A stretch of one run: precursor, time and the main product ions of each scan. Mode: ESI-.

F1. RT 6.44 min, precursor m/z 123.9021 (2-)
mass = 123.9021,79.9571,95.9842,80.9565,95.9802,94.9808
INTENSITY = 1.00,0.06,0.03,0.02,0.02,0.01

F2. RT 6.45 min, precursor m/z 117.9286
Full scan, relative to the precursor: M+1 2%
mass = 117.9288,100.9259
INTENSITY = 1.00,0.10

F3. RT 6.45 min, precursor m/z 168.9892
mass = 168.9894,125.0973,134.8656,99.0179,139.1818,74.8741,125.8896,80.0437,54.9962,72.8851
INTENSITY = 1.00,0.09,0.09,0.07,0.07,0.06,0.06,0.06,0.06,0.05

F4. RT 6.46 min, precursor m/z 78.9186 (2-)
mass = 78.9186
INTENSITY = 1.00

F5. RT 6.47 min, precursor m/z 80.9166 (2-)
mass = 80.9166,80.9649
INTENSITY = 1.00,0.01

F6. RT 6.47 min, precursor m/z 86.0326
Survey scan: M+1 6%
mass = 86.0327,80.9525,74.0204,60.0848
INTENSITY = 1.00,0.01,0.01,0.01

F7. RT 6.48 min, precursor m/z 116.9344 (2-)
mass = 116.9343,99.9258,73.0291
INTENSITY = 1.00,0.61,0.07

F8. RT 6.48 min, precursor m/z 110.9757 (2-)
mass = 110.9758,79.9571,95.9343,80.9648,95.9523,67.0184,78.6765,113.6251
INTENSITY = 1.00,0.07,0.02,0.02,0.01,0.01,0.01,0.01

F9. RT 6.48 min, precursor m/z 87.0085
mass = 87.0086,64.0219,54.9972
INTENSITY = 1.00,0.11,0.11

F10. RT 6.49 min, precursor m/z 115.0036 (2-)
mass = 71.0498,71.0134,115.0038,97.0295,97.9314
INTENSITY = 1.00,0.39,0.19,0.14,0.05

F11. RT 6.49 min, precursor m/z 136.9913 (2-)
mass = 136.9915,79.9571,93.0345,64.9698,73.0291,110.9455,87.6800,99.0499,74.5394,114.2336,56.5463,105.4390,153.8586,131.3668,122.1324,91.4204,74.4517,67.9613
INTENSITY = 1.00,0.36,0.18,0.04,0.03,0.02,0.02,0.02,0.02,0.02,0.02,0.02,0.02,0.02,0.02,0.02,0.01,0.01

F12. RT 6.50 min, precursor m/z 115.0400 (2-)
mass = 71.0498,115.0401,71.0135,97.0295,97.9314
INTENSITY = 1.00,0.61,0.35,0.12,0.04

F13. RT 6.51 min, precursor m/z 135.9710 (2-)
mass = 135.9711,109.9421,80.9650,105.9605,91.6334
INTENSITY = 1.00,0.11,0.07,0.02,0.01

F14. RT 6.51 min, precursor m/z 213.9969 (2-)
mass = 129.0195,85.0293,61.9878
INTENSITY = 1.00,0.80,0.17

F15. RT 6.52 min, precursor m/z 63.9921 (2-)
mass = 63.9921,63.9620
INTENSITY = 1.00,0.01

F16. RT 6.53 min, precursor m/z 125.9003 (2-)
mass = 125.8999,58.5807,58.4284,70.6206,56.9798,102.6706,77.9838,77.0884,57.8400,69.2001,56.7506,51.4857
INTENSITY = 1.00,0.01,0.01,0.01,0.01,0.01,0.01,0.01,0.01,0.01,0.01,0.01

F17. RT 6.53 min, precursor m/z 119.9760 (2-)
mass = 119.9762,79.9571,61.9879,126.4996,101.5306,93.5341,50.1105,89.1110,112.5495,101.9561,98.0148,74.0886,70.5748,61.8224,69.2736,56.4683,54.2465,70.9270
INTENSITY = 1.00,0.50,0.28,0.02,0.02,0.02,0.02,0.02,0.02,0.02,0.02,0.02,0.02,0.01,0.01,0.01,0.01,0.01

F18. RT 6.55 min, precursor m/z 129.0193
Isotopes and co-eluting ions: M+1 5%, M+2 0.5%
mass = 85.0293,129.0195
INTENSITY = 1.00,0.12

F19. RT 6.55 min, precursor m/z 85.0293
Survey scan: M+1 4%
mass = 85.0293
INTENSITY = 1.00

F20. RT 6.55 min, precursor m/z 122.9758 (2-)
mass = 122.9758,79.9571,94.9808,64.9698,59.0132
INTENSITY = 1.00,0.52,0.47,0.02,0.01

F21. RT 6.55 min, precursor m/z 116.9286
mass = 116.9286,99.9258,73.0291
INTENSITY = 1.00,0.11,0.01

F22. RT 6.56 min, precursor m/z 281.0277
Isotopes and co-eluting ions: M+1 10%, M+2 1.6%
mass = 129.0195,85.0293
INTENSITY = 1.00,0.71

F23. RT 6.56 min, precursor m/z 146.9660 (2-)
mass = 61.9879,146.9662
INTENSITY = 1.00,0.02

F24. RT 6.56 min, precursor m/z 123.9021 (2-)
mass = 123.9021,79.9571,95.9842,94.9808,80.9564,95.9802,127.6097
INTENSITY = 1.00,0.07,0.03,0.03,0.02,0.02,0.01

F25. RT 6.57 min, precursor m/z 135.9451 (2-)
mass = 135.9452,109.9421,80.9649,105.9605,79.9570
INTENSITY = 1.00,0.69,0.41,0.19,0.04

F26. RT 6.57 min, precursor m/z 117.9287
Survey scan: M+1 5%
mass = 117.9287,100.9260
INTENSITY = 1.00,0.08

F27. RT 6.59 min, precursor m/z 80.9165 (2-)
mass = 80.9166,80.9649
INTENSITY = 1.00,0.01

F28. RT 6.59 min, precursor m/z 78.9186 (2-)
mass = 78.9186
INTENSITY = 1.00

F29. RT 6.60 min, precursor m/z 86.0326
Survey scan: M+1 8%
mass = 86.0327,69.9159,74.0276,66.0974
INTENSITY = 1.00,0.02,0.01,0.01

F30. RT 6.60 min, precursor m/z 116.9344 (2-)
mass = 116.9343,99.9258,73.0291
INTENSITY = 1.00,0.64,0.08

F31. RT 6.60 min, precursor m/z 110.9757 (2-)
mass = 110.9758,79.9571,95.9345,80.9648,95.9522,67.0185,90.2968,84.0966,119.0568
INTENSITY = 1.00,0.06,0.01,0.01,0.01,0.01,0.01,0.01,0.01

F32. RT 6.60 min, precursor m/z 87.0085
mass = 87.0336,87.0450,87.0086,87.0360
INTENSITY = 1.00,0.78,0.54,0.14

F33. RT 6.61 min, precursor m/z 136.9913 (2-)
mass = 136.9915,79.9571,93.0345,64.9697,73.0291,134.5587,115.0190,54.7742,117.8845,118.2880,139.0769,100.8269,57.6165,58.0481,55.2928,85.2465,63.0402,77.7799
INTENSITY = 1.00,0.36,0.17,0.03,0.02,0.02,0.02,0.02,0.02,0.02,0.02,0.02,0.02,0.02,0.02,0.02,0.02,0.02

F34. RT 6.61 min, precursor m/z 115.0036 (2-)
mass = 71.0498,71.0135,115.0037,97.0295,97.9315
INTENSITY = 1.00,0.55,0.25,0.13,0.06

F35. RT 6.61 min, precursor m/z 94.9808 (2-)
mass = 94.9808,79.9571,76.9697,76.9627,109.6081,87.6428,98.7632,53.6324,52.7171,73.2587,84.3562,67.6572,50.5236
INTENSITY = 1.00,0.28,0.01,0.01,0.01,0.01,0.01,0.01,0.01,0.01,0.01,0.01,0.01

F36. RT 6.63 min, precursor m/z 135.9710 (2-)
mass = 135.9711,109.9420,80.9649,105.9606,79.9570
INTENSITY = 1.00,0.11,0.07,0.03,0.01

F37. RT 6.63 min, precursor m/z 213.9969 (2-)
mass = 129.0195,85.0293,61.9878
INTENSITY = 1.00,0.84,0.19

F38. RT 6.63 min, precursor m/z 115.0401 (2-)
mass = 71.0498,71.0134,115.0401,97.0294,97.9314
INTENSITY = 1.00,0.66,0.64,0.13,0.05

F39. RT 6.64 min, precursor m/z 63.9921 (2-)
mass = 63.9921,63.9620
INTENSITY = 1.00,0.01

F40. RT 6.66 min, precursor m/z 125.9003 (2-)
mass = 125.8999,56.9799,73.3918,81.7939,74.2030,92.2454,105.4983,89.4984,56.3136,65.1284,69.7350,54.2081,54.0053
INTENSITY = 1.00,0.01,0.01,0.01,0.01,0.01,0.01,0.01,0.01,0.01,0.01,0.01,0.01

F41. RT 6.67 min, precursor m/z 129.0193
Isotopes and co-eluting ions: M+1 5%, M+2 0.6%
mass = 85.0293,129.0195
INTENSITY = 1.00,0.12

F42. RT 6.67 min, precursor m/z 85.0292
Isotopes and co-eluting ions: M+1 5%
mass = 85.0293,56.9930
INTENSITY = 1.00,0.01

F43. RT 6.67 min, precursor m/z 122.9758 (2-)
mass = 122.9758,79.9571,94.9808,64.9698,59.0133
INTENSITY = 1.00,0.54,0.51,0.02,0.01

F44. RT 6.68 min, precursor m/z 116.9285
mass = 116.9286,99.9258,73.0291
INTENSITY = 1.00,0.11,0.01

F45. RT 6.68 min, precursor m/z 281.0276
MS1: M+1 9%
mass = 129.0194,85.0293,151.0013
INTENSITY = 1.00,0.67,0.03

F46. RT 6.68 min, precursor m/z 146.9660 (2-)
mass = 61.9878,146.9663
INTENSITY = 1.00,0.03

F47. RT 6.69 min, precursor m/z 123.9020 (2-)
mass = 123.9021,79.9570,95.9843,94.9808,80.9565,95.9802,97.3333,134.6400,135.3599
INTENSITY = 1.00,0.07,0.03,0.03,0.02,0.01,0.01,0.01,0.01

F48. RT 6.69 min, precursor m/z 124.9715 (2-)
mass = 124.9716,96.9766,81.9529,96.9930,79.9570,80.9979,121.8394,94.9807,117.1098,95.8416,80.8426,116.0169,52.8656,91.7289,138.4226,130.6970,70.8390,110.4265
INTENSITY = 1.00,0.50,0.43,0.30,0.03,0.02,0.02,0.02,0.02,0.02,0.02,0.02,0.02,0.02,0.02,0.02,0.02,0.02

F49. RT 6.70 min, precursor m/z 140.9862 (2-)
mass = 140.9865,59.0133,122.9758,96.9600,79.9571,106.9846,95.7516,106.3890,68.9978,120.2609,75.0669,104.7768,52.4555,81.6207,65.5273,56.5074,51.7226,52.6669
INTENSITY = 1.00,0.48,0.31,0.15,0.03,0.02,0.02,0.02,0.02,0.02,0.02,0.02,0.02,0.02,0.01,0.01,0.01,0.01

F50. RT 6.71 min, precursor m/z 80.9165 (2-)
mass = 80.9166,80.9649
INTENSITY = 1.00,0.01

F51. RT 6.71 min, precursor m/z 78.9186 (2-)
mass = 78.9186
INTENSITY = 1.00

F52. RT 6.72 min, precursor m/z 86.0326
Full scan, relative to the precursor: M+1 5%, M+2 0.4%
mass = 86.0327,57.9016,70.0141,64.0007
INTENSITY = 1.00,0.02,0.01,0.01

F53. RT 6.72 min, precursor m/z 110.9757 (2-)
mass = 110.9758,79.9571,95.9344,95.9522,129.8012,127.9331,67.0185,88.7585,95.7749,123.2085,71.7066
INTENSITY = 1.00,0.09,0.02,0.01,0.01,0.01,0.01,0.01,0.01,0.01,0.01

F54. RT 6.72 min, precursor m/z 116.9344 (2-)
mass = 116.9343,99.9258,73.0291
INTENSITY = 1.00,0.58,0.07

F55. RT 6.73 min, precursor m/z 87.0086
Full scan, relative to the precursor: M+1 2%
mass = 87.0086,79.8943,55.9712
INTENSITY = 1.00,0.22,0.16

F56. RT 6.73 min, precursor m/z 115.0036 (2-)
mass = 71.0498,71.0135,115.0036,97.0295,97.9314
INTENSITY = 1.00,0.86,0.31,0.10,0.09

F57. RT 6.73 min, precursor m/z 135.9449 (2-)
mass = 135.9452,109.9420,80.9649,105.9605
INTENSITY = 1.00,0.97,0.59,0.23

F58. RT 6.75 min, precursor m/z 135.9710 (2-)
mass = 135.9711,109.9421,80.9649,105.9604,79.9570
INTENSITY = 1.00,0.11,0.05,0.02,0.01

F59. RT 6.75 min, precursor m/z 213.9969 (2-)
mass = 129.0194,85.0293,61.9878
INTENSITY = 1.00,0.87,0.17

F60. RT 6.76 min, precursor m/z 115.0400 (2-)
mass = 71.0135,71.0498,115.0401,97.0296,97.9313
INTENSITY = 1.00,0.88,0.66,0.14,0.08

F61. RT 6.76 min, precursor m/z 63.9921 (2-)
mass = 63.9921,63.9620
INTENSITY = 1.00,0.01

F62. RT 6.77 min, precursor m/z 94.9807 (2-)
mass = 94.9808,79.9571,76.2442,83.4496,109.8309,69.0090,58.7799,82.6119,61.2392,53.2760,63.8683,53.3802,52.5726,53.2777
INTENSITY = 1.00,0.25,0.01,0.01,0.01,0.01,0.01,0.01,0.01,0.01,0.01,0.01,0.01,0.01

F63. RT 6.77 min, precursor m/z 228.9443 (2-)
mass = 116.9286,166.9445,140.9651,96.9602,138.9496,99.9259,184.9549,100.9336,110.9546,210.9342,91.6322,228.9452,84.9386,188.2347,93.4953,224.8425,51.3209,122.1474
INTENSITY = 1.00,0.50,0.39,0.37,0.20,0.11,0.11,0.10,0.07,0.06,0.06,0.06,0.05,0.05,0.05,0.05,0.05,0.05

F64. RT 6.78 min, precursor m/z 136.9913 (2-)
mass = 136.9915,79.9571,93.0345,64.9697,73.0290,134.1771,139.8062,159.4812,85.6720,99.0649,97.0469,59.0132,122.6771,63.5839,75.6913
INTENSITY = 1.00,0.43,0.26,0.05,0.04,0.03,0.03,0.02,0.02,0.02,0.02,0.02,0.02,0.02,0.02

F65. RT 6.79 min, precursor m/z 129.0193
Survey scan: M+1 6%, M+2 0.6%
mass = 85.0293,129.0195
INTENSITY = 1.00,0.11

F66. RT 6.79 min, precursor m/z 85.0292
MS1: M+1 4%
mass = 85.0293,80.1025
INTENSITY = 1.00,0.01

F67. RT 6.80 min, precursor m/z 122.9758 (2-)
mass = 122.9758,79.9571,94.9808,64.9698,59.0133
INTENSITY = 1.00,0.52,0.48,0.02,0.01

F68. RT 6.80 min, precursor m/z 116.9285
mass = 116.9286,99.9258,73.0291
INTENSITY = 1.00,0.11,0.01

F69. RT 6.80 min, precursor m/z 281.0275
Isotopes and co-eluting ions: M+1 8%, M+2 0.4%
mass = 129.0195,85.0293,151.0013
INTENSITY = 1.00,0.65,0.03

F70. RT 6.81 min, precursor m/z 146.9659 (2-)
mass = 61.9878
INTENSITY = 1.00

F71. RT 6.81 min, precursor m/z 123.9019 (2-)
mass = 123.9021,79.9571,94.9808,80.9565,95.9841,95.9802,126.7057,135.7719,135.0343,135.0395,110.7946,86.6357,121.5233,78.4994,97.4230
INTENSITY = 1.00,0.08,0.04,0.03,0.03,0.02,0.01,0.01,0.01,0.01,0.01,0.01,0.01,0.01,0.01

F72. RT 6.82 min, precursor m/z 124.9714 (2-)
mass = 124.9716,96.9766,81.9529,96.9931,81.9613,96.9851,96.9601,79.9570,94.9808,129.9879,88.7499,82.4415,89.0864,101.3278,55.0597,81.4785,85.8008,58.9987
INTENSITY = 1.00,0.46,0.46,0.30,0.08,0.07,0.06,0.03,0.03,0.02,0.02,0.02,0.02,0.02,0.02,0.01,0.01,0.01

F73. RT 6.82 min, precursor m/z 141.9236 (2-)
mass = 99.9258,109.9340,141.9240,59.0132,120.0391,112.6926,134.7823,127.1781,95.3746,145.3716,82.3203,107.8416,82.3568,70.7672,52.3578,72.4706,63.1619,52.7297
INTENSITY = 1.00,0.68,0.30,0.03,0.03,0.03,0.03,0.03,0.03,0.03,0.03,0.03,0.03,0.02,0.02,0.02,0.02,0.02

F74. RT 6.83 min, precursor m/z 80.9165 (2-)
mass = 80.9166,80.9649
INTENSITY = 1.00,0.01

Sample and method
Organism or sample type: Mus musculus
Instrument: Thermo Exactive Plus Orbitrap
Material: bone marrow-derived macrophages
Time: 9 h
Treatment: LPS
Method: HILIC, negative mode
Genotype: wild type
Sample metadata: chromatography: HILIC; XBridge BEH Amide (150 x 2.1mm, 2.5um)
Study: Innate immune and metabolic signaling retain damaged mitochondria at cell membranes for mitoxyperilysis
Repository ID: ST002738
